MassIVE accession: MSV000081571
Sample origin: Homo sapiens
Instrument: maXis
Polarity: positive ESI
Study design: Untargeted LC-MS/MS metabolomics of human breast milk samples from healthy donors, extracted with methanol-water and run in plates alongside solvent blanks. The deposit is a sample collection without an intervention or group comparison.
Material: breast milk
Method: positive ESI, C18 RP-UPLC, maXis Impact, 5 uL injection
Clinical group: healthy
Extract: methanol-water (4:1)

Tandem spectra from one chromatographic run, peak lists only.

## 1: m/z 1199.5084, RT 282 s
"Product m/z","Abundance"
"1144.6560","755"
"1143.6552","999"
"862.4799","610"
"785.4453","473"
"784.9483","498"
"572.8289","401"
"572.3262","461"
"426.2337","430"
"408.2242","394"
"354.1777","595"
"323.1714","829"
"298.1772","510"
"280.1640","494"
"226.1537","367"

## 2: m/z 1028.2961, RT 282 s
"Product m/z","Abundance"
"890.0219","471"
"889.5159","535"
"862.4816","373"
"784.9472","331"
"744.4348","298"
"453.2480","415"
"354.1769","999"
"323.1703","385"
"243.1450","288"
"233.1290","309"
"226.1181","788"
"211.1413","442"
"169.1319","373"
"157.1332","310"

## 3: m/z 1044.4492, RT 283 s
"Product m/z","Abundance"
"933.5240","264"
"905.4792","335"
"862.4830","300"
"729.3996","270"
"453.2554","285"
"355.1766","270"
"354.1780","871"
"323.1686","309"
"298.2101","291"
"282.1803","314"
"226.1179","999"
"211.1459","332"
"185.1288","425"
"183.1485","345"

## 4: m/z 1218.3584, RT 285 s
"Product m/z","Abundance"
"1144.6460","500"
"1143.6533","999"
"862.4776","412"
"572.3251","467"
"453.2457","358"
"426.2328","353"
"408.2239","362"
"354.1739","503"
"323.1746","470"
"298.1729","327"
"226.1183","733"
"205.1204","337"
"185.1265","878"
"183.1508","364"

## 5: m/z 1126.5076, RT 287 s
"Product m/z","Abundance"
"939.5162","298"
"938.5068","707"
"862.4778","326"
"839.4412","263"
"697.3712","271"
"624.3735","621"
"511.2834","725"
"436.2545","364"
"354.1814","318"
"327.1645","418"
"323.1717","390"
"242.1517","290"
"226.1184","999"
"183.1501","365"

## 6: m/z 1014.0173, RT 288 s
"Product m/z","Abundance"
"862.4821","218"
"697.3685","223"
"624.3695","395"
"511.2889","294"
"453.2454","192"
"436.2544","215"
"355.2343","274"
"354.1776","354"
"327.1648","217"
"323.1721","345"
"226.1179","999"
"211.1443","308"
"198.1254","232"
"183.1481","349"

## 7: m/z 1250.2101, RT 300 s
"Product m/z","Abundance"
"1059.6150","102"
"739.4899","111"
"624.3716","234"
"511.2851","233"
"470.2396","153"
"439.2358","313"
"438.2352","999"
"436.2549","243"
"428.2855","93"
"345.1740","449"
"327.1609","115"
"323.1747","282"
"227.1233","109"
"226.1202","379"

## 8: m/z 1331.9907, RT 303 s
"Product m/z","Abundance"
"781.4461","109"
"780.4281","369"
"697.3708","117"
"555.3188","199"
"470.2350","72"
"436.2595","114"
"346.1733","208"
"345.1746","999"
"328.1665","118"
"327.1625","118"
"310.2135","84"
"305.1613","100"
"226.1187","352"
"183.1451","88"

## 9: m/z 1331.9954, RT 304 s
"Product m/z","Abundance"
"781.4359","151"
"780.4290","278"
"556.3160","92"
"555.3095","172"
"437.2601","95"
"436.2550","268"
"346.1778","200"
"345.1767","999"
"328.1668","88"
"310.2144","118"
"226.1189","595"
"198.1224","161"
"197.1276","166"
"169.1343","140"

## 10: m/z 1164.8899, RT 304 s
"Product m/z","Abundance"
"1143.6499","165"
"1060.6255","155"
"1059.6157","146"
"697.3637","165"
"598.2978","165"
"533.3101","174"
"470.2478","156"
"436.2544","600"
"408.2566","141"
"345.1760","591"
"323.1679","222"
"226.1177","999"
"211.1424","214"
"183.1482","313"

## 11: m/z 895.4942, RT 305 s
"Product m/z","Abundance"
"507.2247","201"
"436.2590","165"
"392.1936","146"
"354.1820","159"
"339.2021","225"
"327.1653","180"
"245.1278","263"
"226.1184","999"
"217.1365","216"
"211.1436","306"
"203.1211","158"
"198.1313","180"
"183.1487","418"
"155.1166","150"

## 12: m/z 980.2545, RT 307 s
"Product m/z","Abundance"
"604.3329","233"
"599.2999","274"
"507.2354","231"
"453.2449","245"
"440.2496","253"
"354.1759","497"
"323.1720","469"
"309.1583","261"
"226.1184","999"
"217.1337","346"
"211.1447","492"
"197.1283","282"
"183.1477","466"
"169.1315","251"
